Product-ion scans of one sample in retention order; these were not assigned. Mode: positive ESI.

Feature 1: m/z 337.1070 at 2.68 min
[337.1078:100]
[335.1862:13]
[296.0879:12]
[210.9716:11]
[317.0602:11]
[244.9465:11]
[136.0579:10]
[162.0459:10]
[219.0041:9]
[256.0507:9]
[209.0376:8]
[237.0957:8]
[294.0020:8]
[127.0426:8]
[205.9700:8]
[131.0453:8]
[320.1128:8]
[212.1043:7]
[186.0968:7]
[189.0568:7]
[196.9963:7]
[316.9861:7]
[220.0681:7]
[169.0092:6]
[318.1566:6]
[159.0638:6]
[325.0347:5]
[297.9997:5]

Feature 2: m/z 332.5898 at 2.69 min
[284.1046:100]
[252.0854:85]
[292.0917:71]
[149.0625:48]
[130.0479:42]
[261.1324:42]
[150.0304:36]
[315.1172:33]
[266.0848:29]
[210.2658:26]
[180.0492:25]
[260.1168:25]
[136.0803:24]
[167.0282:24]
[242.0377:24]
[275.0805:24]
[281.0518:24]
[293.0975:24]
[307.9219:24]
[244.0443:23]
[130.0280:22]
[164.0684:22]
[184.1031:22]
[213.1170:22]
[179.0284:21]
[181.0960:20]
[315.2658:19]
[316.1322:19]

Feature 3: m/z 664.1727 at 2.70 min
[664.1726:100]
[566.1959:51]
[437.1531:26]
[293.1012:11]
[177.0313:10]
[288.0665:9]
[567.1956:9]
[261.1254:7]
[184.0973:7]
[335.0820:6]
[259.1154:6]
[491.1748:6]
[231.0418:5]
[568.1922:5]
[234.0456:5]
[185.1019:4]
[622.0311:4]
[169.0516:4]
[359.1014:4]
[287.1548:4]
[536.0096:4]
[325.1151:4]
[438.1653:4]
[294.1032:4]
[454.1396:4]
[111.0654:4]
[261.0661:3]
[535.1255:3]

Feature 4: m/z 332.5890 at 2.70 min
[149.0616:100]
[275.0878:57]
[291.0811:46]
[140.0693:35]
[291.0091:35]
[261.1280:32]
[113.0635:30]
[189.0193:30]
[252.0795:30]
[309.3766:30]
[330.9235:29]
[160.1354:28]
[239.0400:28]
[275.0222:28]
[123.9631:27]
[212.0941:27]
[284.0987:26]
[288.0615:26]
[303.1302:25]
[316.9806:24]
[259.1105:23]
[275.1940:23]
[292.0913:23]
[318.0595:23]
[233.0560:22]
[258.0756:22]
[316.1300:22]
[321.0910:22]

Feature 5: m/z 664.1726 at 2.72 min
[664.1735:100]
[566.1920:44]
[437.1527:26]
[177.0320:25]
[567.1985:21]
[438.1577:9]
[293.1006:9]
[231.0455:8]
[155.0781:8]
[213.1237:8]
[335.0869:7]
[259.1164:7]
[535.1302:7]
[184.0992:6]
[622.0257:6]
[491.1621:5]
[439.1449:5]
[142.0880:5]
[261.1262:5]
[371.0609:5]
[183.0429:4]
[406.0670:4]
[548.1863:4]
[147.0743:4]
[241.1040:4]
[127.0315:4]
[172.0730:4]
[634.0236:4]

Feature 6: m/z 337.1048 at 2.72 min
[337.1065:100]
[247.0453:16]
[256.2089:14]
[294.0856:12]
[211.9566:10]
[198.0138:10]
[203.0346:9]
[317.0767:9]
[289.0741:9]
[267.0045:9]
[318.0377:8]
[184.1796:7]
[263.0014:7]
[270.0050:7]
[314.0498:7]
[292.0341:7]
[208.0227:6]
[255.0176:6]
[189.0087:6]
[172.8215:5]
[313.2090:5]

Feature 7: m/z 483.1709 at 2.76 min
[159.0663:100]
[127.0397:29]
[321.1256:28]
[145.0535:8]
[325.1206:7]
[219.0183:6]
[439.9243:6]
[163.0556:6]
[176.1120:6]
[310.0706:6]
[342.1957:6]
[467.1984:5]
[141.0559:5]
[160.0651:5]
[438.1122:5]
[259.0081:5]
[286.0078:5]
[392.1488:5]
[188.0681:5]
[321.0401:5]
[333.0781:5]
[407.0199:5]
[463.0092:5]
[298.0971:4]
[313.9791:4]
[408.4939:4]
[463.1690:4]
[136.0537:4]

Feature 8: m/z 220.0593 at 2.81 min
[220.0578:100]
[149.0072:14]
[131.0035:13]
[202.0461:11]
[177.0092:10]
[186.0675:10]
[199.0219:10]
[210.9469:6]
[113.9637:6]

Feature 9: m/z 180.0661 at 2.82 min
[152.0693:100]
[180.0676:99]
[108.0451:34]
[134.0594:31]
[106.0643:8]
[107.0745:7]
[153.0788:7]
[157.9786:6]
[135.0670:5]
[79.0512:5]
[138.0922:4]
[166.0377:4]
[131.9707:4]
[154.0783:3]
[138.0216:3]
[80.0475:3]
[109.0435:3]
[157.0424:3]
[82.0663:3]

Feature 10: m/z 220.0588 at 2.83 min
[220.0604:100]
[131.0061:19]
[202.0478:12]
[143.0604:11]
[195.0198:11]
[174.0556:9]

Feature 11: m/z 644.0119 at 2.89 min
[644.0110:100]
[570.4579:19]
[560.2419:18]
[490.6761:13]
[542.0883:12]
[328.0651:11]
[424.0700:11]
[455.0720:11]
[224.0018:10]
[337.0267:10]
[310.8473:10]
[447.0878:9]
[319.0042:9]
[496.9743:9]
[189.0865:9]
[331.2140:9]
[601.0914:8]
[413.2674:8]
[484.9333:8]
[597.1293:8]
[609.7603:8]
[320.0377:7]
[451.1048:7]
[208.0619:7]
[464.1106:7]
[326.0559:7]
[481.9873:6]
[501.1958:6]

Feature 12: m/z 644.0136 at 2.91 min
[644.0059:100]
[270.0412:17]
[372.0699:15]
[567.0283:13]
[510.1468:13]
[296.0019:11]
[343.1213:11]
[497.4503:11]
[453.0001:11]
[243.0348:11]
[518.0379:10]
[417.4506:9]
[581.0975:9]
[595.5857:9]
[371.9868:9]
[412.0241:9]
[551.9954:9]
[149.0124:9]
[375.1513:8]
[545.5665:8]
[574.0099:8]
[238.0709:8]
[550.0648:8]
[226.9738:7]
[394.4738:7]
[487.9339:7]
[276.0956:7]
[324.0984:7]

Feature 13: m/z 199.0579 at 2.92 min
[180.0662:100]
[199.0594:35]
[152.0707:17]
[108.0419:15]
[181.0698:15]
[134.0600:13]
[153.0739:10]
[154.0780:5]
[122.0590:5]
[80.0988:4]
[137.0755:4]
[79.0511:3]
[118.9823:3]
[80.0479:3]
[161.0487:3]
[158.9584:3]
[180.0229:3]
[195.0602:3]
[163.0419:2]
[152.0411:2]
[146.0611:2]

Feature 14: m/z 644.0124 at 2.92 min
[644.0068:100]
[493.5262:16]
[233.0054:16]
[333.0247:15]
[360.1530:15]
[352.8085:14]
[327.2331:14]
[207.9038:13]
[226.0170:13]
[182.9984:13]
[220.1000:13]
[318.1324:13]
[253.0142:12]
[418.0047:12]
[336.9299:11]
[526.5003:11]
[608.0694:11]
[611.5269:11]
[321.6678:10]
[499.6072:10]
[291.0219:10]
[302.0722:10]
[534.9783:10]
[434.0716:9]
[496.0201:9]
[99.1121:7]
[225.0743:7]
[233.0794:7]

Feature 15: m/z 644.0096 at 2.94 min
[644.0074:100]
[343.9902:18]
[351.0429:16]
[633.7609:16]
[247.9073:14]
[149.0630:14]
[545.5071:14]
[390.9662:13]
[558.9555:13]
[630.0652:13]
[527.9927:13]
[568.9711:12]
[251.0583:10]
[358.0186:10]
[447.0677:10]
[472.4990:10]
[508.5754:10]
[185.0470:9]
[485.1198:9]
[215.0386:9]
[426.0595:9]
[448.1685:9]
[490.9224:9]
[434.0327:8]
[321.9467:7]
[353.0028:7]
[441.9019:7]
[544.0786:7]

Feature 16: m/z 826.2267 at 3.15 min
[826.2227:100]
[503.1597:46]
[437.1528:20]
[259.1096:18]
[772.1979:17]
[194.0817:16]
[504.1639:15]
[612.1929:14]
[742.1739:14]
[164.0734:12]
[728.2408:12]
[211.0719:11]
[822.0102:11]
[535.1295:11]
[127.0433:11]
[256.0806:10]
[432.1206:10]
[521.1500:9]
[274.0550:9]
[384.0944:9]
[276.1061:9]
[177.0353:9]
[261.1100:9]
[729.2325:8]
[780.2962:8]
[429.0820:8]
[804.7517:8]
[538.1012:8]

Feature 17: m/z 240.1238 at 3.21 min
[101.0212:100]
[108.0424:75]
[117.0902:63]
[97.0290:56]
[214.1070:52]
[183.0801:50]
[161.0788:46]
[173.0298:46]
[203.1165:44]
[181.0518:42]
[167.0303:40]
[231.0317:40]
[177.1187:37]
[198.9525:31]
[197.1006:29]
[153.1117:27]
[174.0943:27]
[147.0968:23]

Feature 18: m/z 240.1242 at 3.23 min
[240.1266:100]
[126.0573:20]
[220.0683:17]
[176.1063:14]
[175.0409:13]
[192.1045:12]
[197.1318:12]
[210.0450:12]
[149.0063:10]
[185.0893:10]
[211.0262:10]
[179.1138:10]
[222.1116:10]
[132.1041:9]
[198.0603:9]
[122.0205:9]
[210.1615:9]
[212.0222:9]
[130.1713:8]
[216.1185:7]
[193.1463:5]

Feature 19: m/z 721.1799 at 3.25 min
[231.0474:100]
[721.1815:86]
[192.0655:67]
[235.0206:53]
[127.0383:43]
[289.0847:40]
[295.0789:34]
[703.1666:33]
[211.0213:33]
[177.0363:30]
[424.0692:29]
[271.0819:27]
[574.1204:26]
[185.0378:24]
[323.0652:24]
[265.0661:20]
[274.0917:20]
[396.0784:19]
[397.1118:19]
[261.0874:18]
[575.1425:17]
[321.0548:16]
[240.1229:16]
[237.0192:16]
[628.1287:16]
[235.0639:15]
[718.2542:15]
[220.0654:13]

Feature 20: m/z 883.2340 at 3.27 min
[883.2340:100]
[238.0724:29]
[208.0610:18]
[192.0695:18]
[865.2277:17]
[220.0621:14]
[574.1292:12]
[781.1839:12]
[127.0404:12]
[289.0855:12]
[323.0731:11]
[396.0858:11]
[321.0559:9]
[799.1912:9]
[194.0855:9]
[847.2375:8]
[176.0702:8]
[226.0707:8]
[811.2065:7]
[211.0231:7]
[272.0827:7]
[703.6703:6]
[256.0841:6]
[424.0644:6]
[274.0971:6]
[164.0655:6]
[142.0536:6]
[259.0706:6]

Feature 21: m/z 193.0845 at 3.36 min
[193.0861:100]
[91.0517:15]
[175.9303:15]
[104.0088:14]
[136.0658:14]
[177.0976:14]
[181.0497:13]
[151.0876:12]
[162.0929:11]
[117.9351:10]
[158.1131:10]
[141.0103:8]
[146.0587:8]
[165.0530:8]
[129.0517:7]
[167.0286:7]
[183.0208:7]
[153.9946:7]
[164.9803:5]

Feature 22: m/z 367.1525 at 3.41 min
[367.1505:100]
[349.1386:41]
[365.1698:37]
[350.1473:36]
[132.0801:26]
[347.1544:20]
[365.1236:15]
[127.0378:15]
[169.1339:12]
[84.0812:12]
[349.0474:12]
[221.1256:11]
[275.0596:11]
[160.0707:10]
[311.0969:10]
[365.0862:10]
[364.1241:10]
[190.1216:9]
[291.0518:9]
[137.0444:9]
[283.1310:9]
[365.2126:9]
[175.0848:9]
[312.8223:9]
[175.1275:9]
[321.0973:9]
[327.1129:9]
[355.9079:9]

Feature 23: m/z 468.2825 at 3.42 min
[468.2809:100]
[369.2154:29]
[465.1809:13]
[169.1317:13]
[197.1313:9]
[466.2137:9]
[272.1631:9]
[278.1086:8]
[312.1745:8]
[464.8241:7]
[422.1608:7]
[461.0049:7]
[217.0851:7]
[435.2530:6]
[250.1014:6]
[449.2112:6]
[377.1534:6]
[236.0970:6]
[418.1994:6]
[189.1225:5]
[346.1235:5]
[277.0996:5]
[294.1789:5]
[308.0833:5]
[437.2365:5]
[456.9020:5]
[95.0502:5]
[449.6689:5]

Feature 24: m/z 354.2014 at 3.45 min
[354.2031:100]
[336.1918:27]
[352.1736:21]
[117.1032:17]
[216.0999:16]
[279.3198:16]
[334.1267:14]
[256.0496:13]
[175.0805:13]
[264.1585:12]
[193.0510:12]
[86.0975:11]
[346.6684:10]
[180.0856:10]
[188.0956:10]
[190.0918:10]
[307.1324:10]
[334.8874:10]
[224.0939:9]
[239.1055:9]
[277.1165:9]
[278.1035:9]
[181.1330:9]
[192.0926:9]
[309.0877:9]
[122.0638:9]
[149.0097:8]
[194.0991:8]

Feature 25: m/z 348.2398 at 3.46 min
[348.2377:100]
[123.1148:29]
[151.1118:11]
[329.1165:9]
[169.1216:7]
[169.0732:6]
[285.0804:6]
[81.0718:5]
[211.0833:5]
[127.0388:5]
[334.1879:5]
[311.1816:4]
[120.0838:4]
[330.1216:4]
[331.1083:4]
[202.0685:4]
[328.6746:4]
[129.0981:4]
[175.0431:4]
[203.1061:4]
[144.1024:4]
[346.2337:4]
[233.1984:4]
[304.1240:3]
[330.1731:3]
[282.1473:3]
[305.8315:3]
[319.1345:3]

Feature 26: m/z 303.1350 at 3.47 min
[303.1377:100]
[195.0927:79]
[285.1285:79]
[196.0939:27]
[249.1037:15]
[285.0884:14]
[209.1078:13]
[286.1231:13]
[206.0811:12]
[259.0654:12]
[287.1367:12]
[176.1853:12]
[208.0970:12]
[224.0981:12]
[245.7812:10]
[255.1125:10]
[272.1057:10]
[179.0961:10]
[270.0539:10]
[212.1246:9]
[224.0659:9]
[207.0848:9]
[299.1019:9]
[166.1052:8]
[250.0945:8]
[125.0372:8]
[259.1469:8]
[126.0578:7]

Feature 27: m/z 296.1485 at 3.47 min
[296.1518:100]
[182.0783:10]
[167.0623:7]
[277.1486:7]
[294.1298:7]
[236.1285:6]
[136.0635:6]
[133.0518:6]
[175.0374:6]
[265.1293:6]
[151.0609:5]
[277.0948:5]
[164.0706:5]
[210.1028:5]
[283.1253:5]
[139.0551:5]
[213.2174:5]
[238.0713:5]
[265.1585:5]
[276.1454:5]
[223.0856:4]
[253.0016:4]
[128.0627:4]
[120.0426:4]
[149.0774:4]
[181.0694:4]
[209.0564:4]
[88.0375:4]

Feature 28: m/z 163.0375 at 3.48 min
[163.0374:100]
[117.0553:15]
[148.0566:13]
[147.0924:12]
[149.0411:11]
[75.0457:10]
[147.0684:10]
[136.0780:10]
[83.0497:8]
[139.9785:6]

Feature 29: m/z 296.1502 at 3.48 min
[296.1469:100]
[236.1263:17]
[266.1366:14]
[220.0601:13]
[265.0538:12]
[183.0783:12]
[182.0856:11]
[127.1255:10]
[149.0114:10]
[184.0600:10]
[194.1557:10]
[144.1053:9]
[170.0535:9]
[86.0951:9]
[224.0913:9]
[115.1147:8]
[195.0874:8]
[235.0708:8]
[263.8944:8]
[276.0252:8]
[192.0656:8]
[253.0714:8]
[280.1075:8]
[137.9997:8]
[152.0672:8]
[123.0575:8]
[213.0653:8]
[136.0633:7]

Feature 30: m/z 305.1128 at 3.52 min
[303.1362:100]
[305.1151:98]
[195.0934:92]
[285.1211:41]
[208.1028:26]
[160.0948:12]
[206.0780:12]
[198.0819:11]
[230.1417:11]
[196.0968:10]
[135.1162:9]
[183.0921:8]
[158.1009:7]
[182.0928:7]
[180.0857:7]
[193.0777:7]
[122.0709:6]
[144.0995:6]
[191.0244:6]
[178.1259:6]
[281.0582:6]
[259.2181:6]
[119.0967:5]
[125.0493:5]
[127.0351:5]
[144.1372:5]
[176.0756:5]
[245.1012:5]

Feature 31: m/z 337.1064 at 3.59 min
[337.1056:100]
[335.1522:12]
[263.0438:12]
[291.0187:12]
[176.0405:10]
[223.0726:10]
[247.0784:9]
[257.0410:9]
[169.0197:9]
[136.0659:9]
[131.0760:8]
[182.0826:8]
[193.1064:8]
[310.0574:8]
[168.1042:7]
[317.1523:7]
[322.1294:7]
[171.0690:7]
[177.0535:7]
[180.1188:7]
[239.1063:7]
[123.0526:7]
[146.0660:6]
[237.0746:6]
[162.0937:6]
[271.1105:6]
[285.0105:6]
[85.1024:6]

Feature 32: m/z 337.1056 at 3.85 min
[337.1049:100]
[335.1726:16]
[263.0059:14]
[169.9916:13]
[132.0164:13]
[234.1774:11]
[255.0745:11]
[139.0413:11]
[146.1009:11]
[245.0268:11]
[195.1160:10]
[306.0398:10]
[316.1185:10]
[300.0611:10]
[141.0723:10]
[215.1004:10]
[247.1157:10]
[265.1169:10]
[129.1014:9]
[190.0502:9]
[229.1271:9]
[292.0939:9]
[288.0531:9]
[321.1025:9]
[176.0739:8]
[195.0787:8]
[256.1124:8]
[335.1382:8]

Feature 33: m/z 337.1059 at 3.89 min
[337.1040:100]
[182.0772:15]
[86.0969:15]
[225.0918:12]
[102.0554:10]
[136.0578:10]
[263.1113:10]
[327.0603:10]
[327.6648:10]
[110.0652:9]
[289.0577:9]
[299.2052:9]
[155.0327:9]
[257.0940:9]
[303.1942:9]
[193.1404:8]
[332.0957:8]
[228.0508:8]
[235.1518:8]
[247.0418:8]
[274.0393:8]
[171.0633:7]
[169.1091:7]
[207.1427:7]
[246.1056:7]
[104.0552:7]
[235.0755:7]
[335.1604:7]

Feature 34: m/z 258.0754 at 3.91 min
[258.0736:100]
[131.0023:40]
[223.0473:22]
[85.0279:16]
[244.0950:14]
[225.0465:13]
[144.0995:13]
[240.0357:13]
[125.0009:12]
[166.9780:11]
[194.1076:11]
[131.0844:10]
[135.0483:10]
[182.1008:10]
[186.9843:10]
[245.1009:10]
[115.0796:9]
[235.1154:9]
[242.0998:9]
[145.0767:9]
[256.1913:9]
[131.0514:8]
[158.1157:7]
[240.1089:7]
[176.0683:7]
[222.0666:7]
[125.0377:6]
[164.9804:6]

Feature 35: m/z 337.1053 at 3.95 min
[337.1039:100]
[263.0068:30]
[335.1220:18]
[307.0937:16]
[131.0049:16]
[245.0366:15]
[143.1174:14]
[157.0951:14]
[246.9888:13]
[244.0366:13]
[190.0948:12]
[223.1097:12]
[321.1166:12]
[264.0804:11]
[318.1023:11]
[184.0715:11]
[335.2163:11]
[230.0649:10]
[189.1089:10]
[221.1296:10]
[265.0278:10]
[279.0911:10]
[136.9337:9]
[151.0127:9]
[319.1554:9]
[335.0370:9]
[158.0692:8]
[175.9580:8]

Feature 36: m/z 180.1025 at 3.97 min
[180.1041:100]
[162.0917:19]
[163.0971:11]
[112.0708:10]
[121.0750:8]
[152.0700:8]
[134.0622:7]
[128.0298:7]
[94.0275:6]
[154.0870:6]
[138.0905:6]
[109.0303:6]

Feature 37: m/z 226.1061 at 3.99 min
[226.1049:100]
[107.0849:10]
[161.9722:8]
[111.0939:7]
[134.9369:7]
[113.0084:6]
[154.0490:6]
[171.9971:6]
[213.0693:6]
[175.0382:6]
[204.0313:6]
[181.9520:5]
[207.0625:5]
[76.0362:5]
[163.0965:5]
[109.0866:5]
[126.1472:5]
[187.0883:4]
[209.0623:4]
[166.0869:3]

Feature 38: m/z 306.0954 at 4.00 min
[306.0946:100]
[233.0475:8]
[276.0530:8]
[288.0837:8]
[253.1994:6]
[86.0951:6]
[191.0718:6]
[208.0963:5]
[227.1153:5]
[264.1248:5]
[96.0821:5]
[224.0557:5]
[177.1111:5]
[294.2681:5]
[129.0707:4]
[130.0507:4]
[175.0795:4]
[182.1152:4]
[260.0794:4]
[280.0844:4]
[176.0398:4]
[190.0015:4]
[287.1917:4]
[291.1534:4]
[304.1385:4]
[209.0708:4]
[282.0699:4]
[287.1089:4]

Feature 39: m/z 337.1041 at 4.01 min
[337.0992:100]
[335.1494:21]
[138.0936:20]
[283.0726:17]
[99.1180:14]
[317.1319:14]
[193.0488:13]
[200.0724:13]
[220.0630:13]
[229.1062:13]
[243.0124:13]
[244.0108:13]
[169.1010:13]
[183.0218:12]
[217.0711:12]
[240.1834:12]
[148.1102:11]
[200.0568:11]
[200.0942:11]
[294.0682:11]
[299.7937:11]
[192.0406:10]
[222.0530:10]
[259.1194:10]
[111.0435:10]
[187.0430:10]
[246.1133:10]
[272.0477:10]

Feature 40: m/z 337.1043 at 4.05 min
[337.1043:100]
[234.0736:17]
[148.8577:16]
[335.1654:15]
[268.1514:14]
[289.1123:14]
[319.2010:13]
[171.0627:13]
[199.1135:13]
[221.1193:13]
[120.0111:13]
[221.1557:13]
[274.1022:13]
[206.0498:12]
[307.2103:12]
[126.0507:12]
[266.1554:12]
[275.0782:12]
[246.1262:11]
[98.9761:11]
[124.0414:11]
[193.2052:11]
[245.0804:11]
[298.1359:11]
[246.0505:11]
[86.0771:10]
[221.0305:10]
[293.3384:10]

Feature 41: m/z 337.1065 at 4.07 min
[337.1029:100]
[335.1227:24]
[317.1139:19]
[158.0925:18]
[127.0442:17]
[318.1255:16]
[180.0299:15]
[198.9683:15]
[268.1053:15]
[289.1337:15]
[81.0669:14]
[157.0889:14]
[291.1319:14]
[289.0751:14]
[161.0431:13]
[249.0989:13]
[312.9722:13]
[260.0500:13]
[319.1310:13]
[162.0914:12]
[97.0652:12]
[114.9508:12]
[198.1174:12]
[249.9957:12]
[319.2752:12]
[178.0157:11]
[259.0634:11]
[264.1267:11]

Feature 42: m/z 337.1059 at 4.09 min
[337.1093:100]
[317.1431:26]
[306.0406:21]
[335.1613:21]
[335.1985:17]
[218.0816:17]
[314.0423:16]
[234.0341:16]
[322.1458:16]
[287.2199:15]
[243.0729:15]
[330.8741:15]
[179.1247:14]
[86.0948:14]
[168.9867:13]
[260.2451:12]
[274.1092:12]
[329.8113:12]
[194.1184:12]
[203.0907:12]
[120.0731:11]
[217.1558:11]
[106.0764:11]
[139.0365:11]
[248.1556:11]
[291.1721:11]
[318.1914:11]
[206.0136:10]

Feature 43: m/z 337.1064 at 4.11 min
[337.1064:100]
[335.1642:18]
[131.0729:15]
[106.0261:14]
[294.0237:14]
[225.0236:12]
[260.0833:12]
[331.0915:12]
[332.2643:12]
[112.1130:11]
[171.0675:11]
[317.1293:11]
[133.0444:11]
[154.0657:10]
[256.0876:10]
[132.1010:10]
[105.0713:10]
[147.0588:10]
[163.0955:10]
[207.2051:10]
[215.9061:10]
[328.1787:10]
[136.0777:9]
[170.1525:9]
[324.0027:9]
[334.1363:9]
[97.1003:9]
[161.0787:9]

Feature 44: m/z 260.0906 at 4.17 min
[260.0872:100]
[223.0517:34]
[213.1354:27]
[149.0123:20]
[258.1389:17]
[167.0255:12]
[202.9924:11]
[159.0328:9]
[99.0618:8]
[131.0014:8]
[76.0365:8]
[164.0781:8]
[212.1210:8]
[157.0531:7]
[166.9749:7]
[188.0668:7]
[85.0298:7]
[240.1288:6]
[214.0890:6]
[175.0889:6]
[241.1055:6]
[141.0251:5]
[184.9959:5]
[186.0961:5]
[186.9891:5]
[186.1142:5]
[213.1032:5]
[241.1303:5]

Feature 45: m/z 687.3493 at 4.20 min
[687.3509:100]
[255.1446:17]
[174.0591:16]
[272.1756:9]
[175.1215:9]
[303.1034:6]
[684.3502:6]
[685.3736:6]
[596.3567:6]
[610.3085:6]
[685.2949:5]
[385.2660:5]
[682.4795:5]
[112.0905:4]
[270.1743:4]
[562.8004:4]
[215.1400:4]
[682.0820:4]
[256.1491:4]
[621.2973:4]
[682.5501:4]
[129.0556:4]
[147.0784:4]
[353.1194:4]
[564.2599:4]
[649.3939:4]
[684.2809:4]
[86.0992:4]

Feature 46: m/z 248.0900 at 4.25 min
[121.0612:100]
[172.0824:78]
[136.9338:73]
[215.1414:73]
[211.0903:66]
[201.0109:61]
[175.0427:59]
[189.0750:59]
[230.0780:59]
[146.0673:56]
[150.0582:44]
[205.0970:44]
[219.1501:41]
[171.0791:39]

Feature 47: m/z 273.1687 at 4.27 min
[273.1648:100]
[243.0022:16]
[173.0217:13]
[263.0786:11]
[271.0775:11]
[218.0376:10]
[181.0492:10]
[208.1079:10]
[212.1043:10]
[260.0811:10]
[167.0253:9]
[197.1098:9]
[79.0529:8]
[140.1095:8]
[186.0942:8]
[239.0812:8]
[242.1145:8]
[256.1409:7]
[225.1092:7]
[238.0714:7]
[147.0909:7]
[239.1245:7]
[143.0178:6]
[153.0918:6]
[228.8468:6]
[238.0269:6]
[161.0969:6]
[134.0935:4]

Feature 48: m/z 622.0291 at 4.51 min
[622.0297:100]
[606.2319:9]
[274.0928:5]
[540.0084:4]
[208.0633:4]
[238.0751:3]
[558.0082:3]
[477.9879:3]
[415.9717:2]
[393.9715:2]
[588.2392:2]
[475.9989:2]
[332.9394:2]
[289.9434:2]
[254.9287:2]
[607.2399:2]
[244.9244:2]
[526.5038:1]
[331.9532:1]
[540.1980:1]
[246.9209:1]
[287.9503:1]
[539.1807:1]
[619.3300:1]
[245.9349:1]
[192.0686:1]
[413.9710:1]
[290.9413:1]

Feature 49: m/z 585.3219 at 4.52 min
[585.3164:100]
[539.3093:13]
[130.0496:12]
[243.0982:9]
[101.0730:7]
[300.1206:7]
[121.1067:7]
[370.1516:7]
[567.3115:7]
[431.2424:7]
[442.2943:7]
[560.0475:7]
[110.0692:7]
[234.0710:7]
[234.1372:7]
[225.1630:6]
[178.0888:6]
[269.0723:6]
[355.0245:6]
[542.7468:6]
[86.0941:6]
[309.1725:6]
[347.0605:6]
[414.9994:6]
[333.0838:6]
[556.4514:6]
[395.0074:5]
[476.2434:5]

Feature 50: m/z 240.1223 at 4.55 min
[240.1233:100]
[167.0371:11]
[200.1076:10]
[161.0593:8]
[227.0378:8]
[156.9512:8]
[181.0721:8]
[232.1400:8]
[131.0035:7]
[221.0345:7]
[155.1030:7]
[157.0040:7]
[159.0498:6]
[163.0283:6]
[205.1953:6]
[166.0491:5]
[136.9548:5]
[152.0676:5]
[160.9389:5]
[181.0516:5]
[228.9755:4]

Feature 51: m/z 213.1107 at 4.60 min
[213.1127:100]
[162.0096:21]
[110.9958:16]
[148.0393:13]
[163.1097:13]
[112.9764:10]
[163.0754:10]
[173.0094:10]
[159.0803:9]
[125.9750:8]
[189.0685:8]
[174.9905:8]
[149.9930:7]
[171.0445:7]
[201.0495:7]
[92.9016:5]

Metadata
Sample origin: Mus musculus
Instrument: maXis
Preparation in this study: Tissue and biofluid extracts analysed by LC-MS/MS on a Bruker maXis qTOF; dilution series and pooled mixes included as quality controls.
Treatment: poly I:C, no Streptococcus
Material: liver
Dataset: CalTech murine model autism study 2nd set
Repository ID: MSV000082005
